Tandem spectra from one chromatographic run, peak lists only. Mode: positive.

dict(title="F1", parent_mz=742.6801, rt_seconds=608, mzs=[384.3293,401.3579,665.5902,683.6071,683.6408,724.5317,724.6128], intensities=[31,20,100,23,15,7,5])

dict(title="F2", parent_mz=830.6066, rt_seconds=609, mzs=[241.2169,427.3024,705.5900,777.5480], intensities=[12,7,100,7])

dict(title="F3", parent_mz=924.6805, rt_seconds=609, mzs=[97.1030,217.1566,241.2287,629.4888,871.5530,871.6385,889.6006,907.6651,924.6804], intensities=[29,22,68,55,43,65,88,22,100])

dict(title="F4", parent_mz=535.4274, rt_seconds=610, mzs=[94.0654,174.0856,248.1857,248.2021,281.0519,290.2435,290.2646,332.2929,332.3062,341.0180,415.0294,503.0888,503.1133,518.2383], intensities=[21,34,14,100,71,62,13,47,53,14,20,13,13,31])

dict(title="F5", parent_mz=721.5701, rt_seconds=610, mzs=[385.3321,386.3327,401.3599,402.3817,403.3566,411.3531,666.6078,668.6137,684.6097,686.6054,703.5148,703.6165,704.6238,721.5684], intensities=[3,5,3,2,3,2,3,24,3,9,2,5,14,100])

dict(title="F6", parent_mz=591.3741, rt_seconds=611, mzs=[116.9698,133.0833,134.9797,194.1156,195.0354,313.2690,313.2921,374.1845,396.3669,574.2742,574.3032,574.4082], intensities=[13,5,4,7,100,7,7,11,5,13,20,6])

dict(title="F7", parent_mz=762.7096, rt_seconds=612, mzs=[121.0658,123.1146,135.0795,262.2526,385.3253,386.3349,386.3666,397.3464,645.6348,666.6182,667.5750,667.5988,685.6357,703.6359], intensities=[22,5,5,5,7,9,4,100,10,11,6,14,5,6])

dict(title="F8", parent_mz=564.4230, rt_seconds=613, mzs=[46.0688,71.0880,81.0729,97.0987,111.0788,207.0255,379.2779,528.4651,546.4775,546.5052,547.2818,547.4454,547.4568,547.4865], intensities=[6,4,26,35,10,34,42,44,22,100,33,56,33,33])

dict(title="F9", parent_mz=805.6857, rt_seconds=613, mzs=[83.0868,111.1182,121.0651,151.1501,179.1765,231.1731,269.1825,275.2702,397.3485,409.2056,409.3469,787.6106,788.5011,805.6791], intensities=[15,4,17,6,5,6,5,6,100,6,79,6,4,4])

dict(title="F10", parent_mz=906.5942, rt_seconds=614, mzs=[293.2078,431.2775,481.3051,605.4108,623.4238,655.4656,673.4509,673.4670,789.4966,817.5985,821.4886,839.5396,889.6078,906.5844], intensities=[4,14,7,7,33,4,5,4,46,3,5,6,5,100])

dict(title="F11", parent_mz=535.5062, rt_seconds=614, mzs=[147.0636,178.1618,207.0374,221.0826,248.1968,281.0520,290.2514,297.1965,326.9545,332.2932,415.0419,419.2329,517.4937,535.5067], intensities=[42,12,10,7,22,78,56,18,13,100,21,14,5,24])

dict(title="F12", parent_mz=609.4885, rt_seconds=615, mzs=[163.1152,165.0903,181.1209,203.1090,355.0696,357.2097,379.2953,427.3558,429.3700,573.4911,591.4828,591.5055,599.4384,609.4962], intensities=[8,100,24,8,7,8,13,10,27,12,13,31,13,62])

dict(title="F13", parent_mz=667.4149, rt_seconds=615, mzs=[384.3342,386.3340,401.3428,597.5231,599.4279,609.3325,621.4001,649.6501,667.4078], intensities=[7,6,5,10,100,12,16,17,8])

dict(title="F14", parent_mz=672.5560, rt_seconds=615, mzs=[165.0908,181.1204,373.3319,385.3335,390.3584,402.3593,609.4803,618.5660,637.4773,637.5309,654.5435,654.5950,654.6495,672.5477], intensities=[32,8,22,8,17,11,56,14,9,17,7,100,11,36])

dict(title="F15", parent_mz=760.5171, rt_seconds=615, mzs=[80.0502,119.0846,384.3257,399.2729,401.3509,580.4999,665.5537,665.5939,681.4630,683.5645,683.6113,701.6189], intensities=[4,7,48,4,43,5,6,100,6,10,31,64])

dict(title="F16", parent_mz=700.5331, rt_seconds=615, mzs=[276.2675,384.3251,401.3516,502.4655,520.4777,664.5983,665.5964,665.6396,682.5202,682.5677,683.4763,683.6083], intensities=[11,34,26,8,13,7,100,6,26,4,4,38])

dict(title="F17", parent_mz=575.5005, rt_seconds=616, mzs=[95.0878,121.0647,123.1226,125.0585,398.3789,540.4285,557.4326,575.4984], intensities=[1,2,2,1,1,3,2,100])

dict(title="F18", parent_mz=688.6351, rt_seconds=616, mzs=[105.0707,372.3265,384.3286,386.3342,387.3458,389.3527,401.3535,508.4666,526.4949,653.5881,670.5289,670.6193,671.6052,688.6447], intensities=[9,54,30,11,6,11,9,13,11,100,12,11,17,40])

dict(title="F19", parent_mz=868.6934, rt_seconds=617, mzs=[71.0866,137.1325,171.0992,231.1191,387.2697,433.3779,761.5880,800.5099,833.6674,833.7041,854.6212], intensities=[4,12,13,15,39,21,41,42,100,14,65])

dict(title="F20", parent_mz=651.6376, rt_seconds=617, mzs=[100.1133,339.2850,364.3605,369.3842,381.3849,383.3948,616.4886,616.5124,633.4941,633.6228,651.6403], intensities=[8,5,5,24,23,4,14,11,6,100,21])

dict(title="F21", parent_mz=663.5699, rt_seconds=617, mzs=[100.1128,364.3582,381.3832,607.3801,628.5043,645.6274,663.5721], intensities=[7,9,46,7,4,100,27])

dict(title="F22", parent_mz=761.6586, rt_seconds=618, mzs=[384.3286,385.3292,401.3558,402.3607,665.5974,665.6310,666.5967,684.6046,684.6266,702.6221,703.6014,743.5995], intensities=[5,23,14,17,11,9,100,15,13,52,4,5])

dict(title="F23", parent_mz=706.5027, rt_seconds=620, mzs=[107.0883,164.0902,165.0920,175.0682,387.1625,394.4151,423.1819,429.3706,653.4892,653.5163,671.4791,671.5848,689.4749,689.5089], intensities=[7,22,27,9,10,26,7,7,9,14,21,9,100,42])

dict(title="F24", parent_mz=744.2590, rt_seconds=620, mzs=[276.2685,281.0508,341.0160,355.0701,371.1015,384.3112,386.3466,401.3556,429.0888,546.4796,564.5005,667.6177,699.6044,726.5530], intensities=[30,27,22,49,24,22,24,29,92,43,36,100,18,95])

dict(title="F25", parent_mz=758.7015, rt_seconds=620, mzs=[384.3219,393.3541,401.3537,411.3617,467.3616,550.5093,550.5391,568.5373,663.5945,665.5988,705.5299,740.5781,741.5748,744.5703], intensities=[64,72,66,100,47,51,43,48,66,75,48,60,60,40])

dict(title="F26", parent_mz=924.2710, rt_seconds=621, mzs=[223.0649,266.9976,281.0520,341.0283,355.0717,371.1010,411.3699,429.0908,445.1206,503.1122,519.1376,667.1864,889.2259,924.2726], intensities=[5,13,26,14,100,66,9,75,44,9,6,5,34,76])

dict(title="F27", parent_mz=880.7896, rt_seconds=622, mzs=[121.0648,165.1700,393.3441,411.3634,433.3353,461.3910,469.3268,470.4083,470.4390,470.5039,556.5269,556.5486], intensities=[6,8,8,100,31,11,13,4,53,4,5,7])

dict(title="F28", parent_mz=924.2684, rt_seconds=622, mzs=[223.0612,267.0011,281.0490,295.1053,341.0196,355.0724,371.1027,415.0295,429.0883,445.1156,503.0977,519.1365,889.2276,924.2709], intensities=[11,10,30,7,34,100,89,12,84,37,9,8,22,90])

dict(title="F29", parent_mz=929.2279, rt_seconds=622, mzs=[268.9967,282.0459,341.0216,343.0175,344.0167,355.0690,356.0721,358.0682,359.0702,371.1027,372.1119,374.0950,429.0895,431.1224], intensities=[35,27,46,30,30,94,41,47,27,100,66,76,37,52])

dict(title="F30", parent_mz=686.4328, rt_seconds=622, mzs=[80.0507,384.3250,385.3290,386.3429,387.3450,401.3513,402.3574,403.3665,404.3730,495.2635,607.3833,668.6160,669.6288,686.4341], intensities=[22,10,16,34,23,9,8,12,11,8,7,100,16,17])

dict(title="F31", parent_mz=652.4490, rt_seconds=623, mzs=[327.0766,339.2916,383.1417,439.2081,495.2628,551.2957,551.3273,599.5146,607.3967,617.3076,617.5197,634.5883,652.4421], intensities=[6,15,13,40,100,6,64,6,87,4,56,6,39])

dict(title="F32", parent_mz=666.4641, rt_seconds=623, mzs=[100.1115,339.2855,364.3462,367.3755,381.3845,382.3829,384.3930,401.3536,439.2066,495.2630,551.3238,607.3808,648.6418,666.4592], intensities=[8,8,8,9,19,17,8,9,17,33,25,55,100,52])

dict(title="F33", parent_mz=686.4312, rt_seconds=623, mzs=[80.0509,105.0705,384.3302,385.3383,386.3407,387.3411,401.3513,402.3571,403.3743,404.3747,607.3890,668.6196,669.6271,680.5705], intensities=[27,6,13,15,39,36,11,14,14,11,12,100,18,9])

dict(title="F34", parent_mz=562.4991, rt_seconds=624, mzs=[155.0711,173.0791,201.1202,227.1283,345.1581,545.2588], intensities=[10,33,6,5,7,100])

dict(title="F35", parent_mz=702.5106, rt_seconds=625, mzs=[105.0704,355.3019,384.3264,385.3303,386.3426,401.3530,402.3570,403.3681,666.5993,667.6109,684.6104,685.6199], intensities=[5,6,45,22,42,33,22,20,83,100,18,36])

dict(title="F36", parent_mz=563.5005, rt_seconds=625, mzs=[81.0686,83.0835,95.0868,173.0749,173.0827,174.0829,265.2558,276.2329,282.2717,318.2731,360.3310,546.2571,546.2787,563.4930], intensities=[2,3,3,1,3,3,3,4,6,3,2,14,8,100])

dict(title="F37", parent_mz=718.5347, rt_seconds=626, mzs=[384.3267,401.3535,665.5999,683.6087,701.6174], intensities=[39,34,100,22,46])

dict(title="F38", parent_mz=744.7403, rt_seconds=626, mzs=[384.3272,386.3432,401.3537,403.3686,667.6135,668.6129,685.6212], intensities=[16,37,19,16,100,5,34])

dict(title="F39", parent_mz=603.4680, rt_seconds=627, mzs=[306.1268,362.1879,418.2476,474.3160,530.3741,586.4404], intensities=[8,16,40,100,46,90])

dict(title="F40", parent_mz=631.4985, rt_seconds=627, mzs=[362.1899,418.2480,474.3138,530.3754,586.4360], intensities=[9,23,71,54,100])

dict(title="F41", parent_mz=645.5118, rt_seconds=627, mzs=[362.1832,418.2492,474.3156,530.3772,586.4376,645.5115], intensities=[8,23,68,49,100,11])

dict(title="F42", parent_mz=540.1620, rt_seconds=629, mzs=[147.0656,149.0629,265.0197,281.0508,282.0517,283.0495,284.0496,285.0475,326.9660,328.9651,419.0325,507.0984,523.1372,540.1633], intensities=[31,17,20,68,22,100,33,53,21,21,32,42,26,29])

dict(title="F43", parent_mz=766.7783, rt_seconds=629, mzs=[102.1289,381.3741,383.3896,647.6442,649.6448,649.6698,665.6458,665.6739,667.6653,708.5969,708.6315,736.5221,736.5558,766.7713], intensities=[100,17,19,78,61,24,78,60,39,64,16,46,21,45])

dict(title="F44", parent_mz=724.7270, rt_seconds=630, mzs=[364.3593,366.3761,381.3849,383.4001,647.6414,665.6513], intensities=[7,7,16,21,100,62])

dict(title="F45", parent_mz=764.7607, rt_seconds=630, mzs=[100.1136,364.3491,366.3759,381.3833,381.4034,383.3983,647.6436,665.6586,666.6599,724.5706,724.6091,724.6304], intensities=[5,6,12,19,5,30,100,69,5,29,44,9])

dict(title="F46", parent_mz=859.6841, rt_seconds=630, mzs=[195.0370,381.3812,383.4001,647.6423,665.6538], intensities=[25,5,7,94,100])

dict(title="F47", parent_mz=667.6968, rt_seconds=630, mzs=[100.1122,366.3647,381.3815,382.3867,383.3914,384.3213,384.4034,385.4054,386.3391,401.3511,403.3613,649.6461], intensities=[5,4,6,11,14,8,12,10,17,4,5,100])

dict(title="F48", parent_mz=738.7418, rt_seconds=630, mzs=[74.0966,262.2515,276.2699,381.3852,383.3953,411.3638,647.6345,665.6462,738.7457], intensities=[9,9,10,15,15,5,93,100,20])

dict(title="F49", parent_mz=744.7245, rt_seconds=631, mzs=[311.2579,384.3253,386.3415,401.3525,403.3669,547.4690,667.6115,685.6234], intensities=[7,20,32,18,17,5,100,35])

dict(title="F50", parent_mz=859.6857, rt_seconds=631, mzs=[195.0356,381.3806,383.4023,386.3479,647.6446,665.6533,723.6029], intensities=[25,9,6,10,100,87,5])

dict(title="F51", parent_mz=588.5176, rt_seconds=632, mzs=[95.0842,252.2692,264.2705,265.2544,282.2774,288.2430,300.2891,488.4823,534.4954,552.4981,552.5280,553.4744,570.4977,588.5132], intensities=[4,5,7,8,37,7,6,6,20,47,15,5,100,59])

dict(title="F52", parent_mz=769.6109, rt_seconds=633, mzs=[102.1268,184.0735,311.2556,384.3264,386.3290,386.3467,401.3369,401.3707,403.3587,547.4465,667.6161,734.5916,744.5529,769.6115], intensities=[14,12,50,49,47,100,77,23,18,56,76,37,19,94])

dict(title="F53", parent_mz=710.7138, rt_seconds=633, mzs=[364.3584,366.3731,381.3831,383.3965,647.6434,665.6541], intensities=[7,6,19,24,100,53])

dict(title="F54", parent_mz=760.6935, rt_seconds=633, mzs=[355.3006,384.3272,386.3404,401.3563,665.5995,667.5947,683.6127,701.6143,701.6710,707.5477], intensities=[7,35,13,30,100,5,25,50,6,5])

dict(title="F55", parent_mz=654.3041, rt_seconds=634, mzs=[107.0469,133.0634,145.0670,159.0794,163.0720,207.1024,269.1089,339.2778,395.1535,619.2761,619.5256,636.5110,636.5652,637.2710], intensities=[31,59,54,32,100,35,40,25,22,27,34,55,52,27])

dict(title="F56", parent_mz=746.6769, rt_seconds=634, mzs=[384.3267,401.3521,665.5972,669.6035,669.6288,683.6011,687.6344,701.6155], intensities=[43,32,100,7,7,16,6,43])

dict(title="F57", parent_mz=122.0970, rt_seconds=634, mzs=[51.0259,53.0417,65.0405,66.0489,77.0400,78.0349,79.0557,80.0512,81.0712,92.0509,106.0658,107.0737,120.0811,122.0965], intensities=[3,7,3,4,28,3,38,4,6,3,33,16,8,100])

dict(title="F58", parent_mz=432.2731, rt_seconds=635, mzs=[41.0419,43.0558,45.0351,60.0835,97.0632,119.0823,135.0799,432.2781], intensities=[5,20,17,100,4,9,15,44])

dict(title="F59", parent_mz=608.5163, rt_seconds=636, mzs=[276.2355,277.1839,318.2827,360.3275,381.2953,563.4567,608.5219], intensities=[25,10,27,78,13,100,23])

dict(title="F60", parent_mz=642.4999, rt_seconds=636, mzs=[80.0506,276.2315,318.2786,360.3274,381.2810,563.4571,589.5239,606.5355], intensities=[7,29,31,77,5,100,5,7])

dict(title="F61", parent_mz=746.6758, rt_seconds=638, mzs=[384.3272,401.3527,665.5955,669.6190,683.5862,683.6127,701.6179,723.5997], intensities=[36,33,100,9,6,19,55,71])

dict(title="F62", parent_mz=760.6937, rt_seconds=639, mzs=[355.3023,384.3249,401.3542,665.5971,683.6081,701.6109,756.5308,756.5615,760.6838], intensities=[5,33,31,100,18,62,6,24,17])

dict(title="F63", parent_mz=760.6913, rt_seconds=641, mzs=[384.3283,401.3543,665.5960,666.5998,683.6075,701.6190,760.6819], intensities=[26,23,100,4,18,47,12])

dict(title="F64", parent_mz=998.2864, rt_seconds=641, mzs=[267.0025,281.0523,341.0168,355.0673,371.1011,384.3232,401.3600,429.0940,445.1217,503.1101,519.1387,963.2552,981.8575,998.2831], intensities=[8,18,21,74,54,15,11,28,25,21,10,21,13,100])

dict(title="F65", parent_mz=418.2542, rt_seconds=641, mzs=[46.0681,55.0574,83.0506,101.0599,111.0443,129.0534,183.1012,201.1109,255.1574,401.2012,401.2216,401.3841,418.2518], intensities=[45,11,10,21,34,66,20,100,6,17,71,11,23])

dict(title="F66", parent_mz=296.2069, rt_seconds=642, mzs=[45.0352,55.0600,57.0720,73.0289,87.0459,89.0584,101.0977,107.0680,133.0823,145.1194,149.0194,177.1124,195.1201,251.1832], intensities=[58,16,17,100,13,54,17,10,9,19,25,18,26,55])

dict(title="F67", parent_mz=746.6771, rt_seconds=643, mzs=[381.3843,384.3264,401.3548,645.6172,665.5986,669.6249,683.6052,701.6176,746.6777], intensities=[10,35,32,6,100,5,22,51,7])

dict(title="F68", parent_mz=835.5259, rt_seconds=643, mzs=[750.5492,766.5527,767.5282,835.5222], intensities=[100,15,4,13])

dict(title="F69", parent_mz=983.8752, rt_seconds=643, mzs=[384.3276,401.3564,665.5948,683.5914,683.6161,750.5237,750.5513,750.5751,947.8453,947.8734,965.8513,965.8789,983.8798], intensities=[17,27,100,5,18,5,4,6,6,8,18,10,93])

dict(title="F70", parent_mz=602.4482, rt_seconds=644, mzs=[100.1147,281.2512,311.2520,395.3751,567.4847,584.5200,585.4218,602.4532], intensities=[10,23,18,14,25,33,100,76])

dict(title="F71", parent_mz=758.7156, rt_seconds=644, mzs=[74.0978,184.0730,386.3430,387.3530,401.3491,403.3815,412.3554,663.5916,667.6204,681.6140,685.6284,695.6402,713.6719,732.5404], intensities=[17,88,35,11,15,18,13,11,15,14,17,100,53,13])

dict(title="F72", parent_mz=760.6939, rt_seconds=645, mzs=[384.3232,401.3499,665.5950,683.6058,701.6140,760.6882], intensities=[30,30,100,28,59,12])

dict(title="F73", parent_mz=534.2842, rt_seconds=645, mzs=[81.0714,155.0707,173.0798,262.2542,516.4706,517.2291,517.4070], intensities=[6,29,49,45,35,100,5])

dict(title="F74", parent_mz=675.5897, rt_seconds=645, mzs=[136.0695,358.3026,358.3116,359.3207,375.3414,376.3289,384.3282,385.3273,402.3609,534.4885,588.4604,640.5884,658.5732,658.5981], intensities=[6,8,15,37,8,18,23,19,13,12,19,100,23,17])

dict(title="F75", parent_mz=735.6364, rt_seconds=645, mzs=[384.3196,385.3375,400.3438,536.5048,536.5345,554.5116,555.5364,573.5276,682.5928,700.5958,700.6330,718.5937,733.3071,735.6299], intensities=[5,2,2,18,3,4,5,10,6,2,2,4,2,100])

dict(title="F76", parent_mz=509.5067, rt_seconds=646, mzs=[71.0856,107.0507,133.0646,163.0776,230.2477,237.2196,509.5005], intensities=[4,11,4,11,100,8,48])

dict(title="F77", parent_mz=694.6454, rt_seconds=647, mzs=[97.0661,100.1125,109.0664,241.1915,383.4040,384.4096,393.3982,409.4185,410.4175,413.3778,649.6709,676.6204,676.6567,676.6799], intensities=[4,4,4,4,4,8,4,6,17,100,5,6,18,56])

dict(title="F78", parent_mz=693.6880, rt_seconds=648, mzs=[100.1135,366.3743,381.3993,383.3764,383.3994,409.4046,413.3910,675.6689,693.6812], intensities=[4,4,7,5,16,13,24,100,41])

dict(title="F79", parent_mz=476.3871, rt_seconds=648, mzs=[89.0599,98.0669,109.0619,133.0923,435.3193,435.3429,435.3680,459.2746], intensities=[7,5,5,11,5,8,100,5])

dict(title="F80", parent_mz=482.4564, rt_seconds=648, mzs=[60.0818,102.1298,111.1151,268.2663], intensities=[7,18,5,100])

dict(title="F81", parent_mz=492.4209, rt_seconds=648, mzs=[80.0506,105.0713,107.0494,121.0655,133.0665,145.0645,147.0798,159.0805,163.0765,189.0932,307.1305,325.1501,339.1585,475.2219], intensities=[41,53,57,22,62,34,16,22,100,26,17,15,21,16])

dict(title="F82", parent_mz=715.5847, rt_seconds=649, mzs=[144.0658,268.2640,352.2885,364.2830,364.3014,386.3453,412.3144,536.5157,554.5156,697.5530,697.5837,697.6283,697.6616,715.5854], intensities=[15,10,25,24,10,9,19,21,11,40,88,10,16,100])

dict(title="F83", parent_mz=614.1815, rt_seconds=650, mzs=[73.0485,221.0844,223.0830,266.9991,268.9968,283.0497,355.0701,356.0703,357.0683,358.0677,359.0661,402.9834,404.9776,614.1813], intensities=[10,9,15,9,19,16,12,17,64,31,42,9,9,100])

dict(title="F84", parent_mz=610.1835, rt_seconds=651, mzs=[73.0477,147.0646,221.0836,266.9984,281.0516,326.9648,355.0686,400.9842,415.0363,489.0525,610.1803], intensities=[11,10,28,34,31,6,100,17,10,4,43])

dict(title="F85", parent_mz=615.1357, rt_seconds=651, mzs=[73.0470,147.0675,221.0841,248.9820,266.9984,281.0530,283.0511,285.0052,355.0636,357.0726,358.0622,360.0640,400.9807,615.1370], intensities=[9,11,11,8,24,22,6,7,23,9,22,14,17,100])

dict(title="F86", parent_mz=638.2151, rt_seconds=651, mzs=[46.0682,326.3420,382.3836,620.5175,620.6122,620.6262,620.6427], intensities=[43,9,10,50,100,50,75])

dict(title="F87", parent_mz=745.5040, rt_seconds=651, mzs=[80.0509,81.0539,386.3408,666.4602,668.6144,685.4355,687.4343,745.5087], intensities=[12,4,4,7,4,100,7,13])

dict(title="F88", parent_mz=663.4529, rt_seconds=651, mzs=[327.0765,383.1387,439.2004,495.2615,496.2699,551.3237,607.3849,608.3920,663.4460], intensities=[9,21,46,100,8,100,87,5,63])

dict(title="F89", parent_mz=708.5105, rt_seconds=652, mzs=[439.2038,495.2653,551.3273,607.3910,663.4522,664.4600,685.4368,708.5118], intensities=[17,54,60,70,100,5,14,50])

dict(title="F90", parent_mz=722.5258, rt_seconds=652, mzs=[60.0831,383.1411,439.2020,495.2640,551.3284,607.3918,663.4537,708.6051,722.5255], intensities=[6,5,15,52,44,52,90,4,100])

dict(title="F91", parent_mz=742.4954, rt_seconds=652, mzs=[80.0512,439.2017,495.2660,551.3294,607.3914,663.4548,742.4951], intensities=[100,7,28,29,37,66,58])

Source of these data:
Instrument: TripleTOF 5600
Run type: pooled QC
Method: positive mode, TripleTOF 5600
Project: Nitrogen deposition soil samples
Keywords: untargeted soil metabolomics
Repository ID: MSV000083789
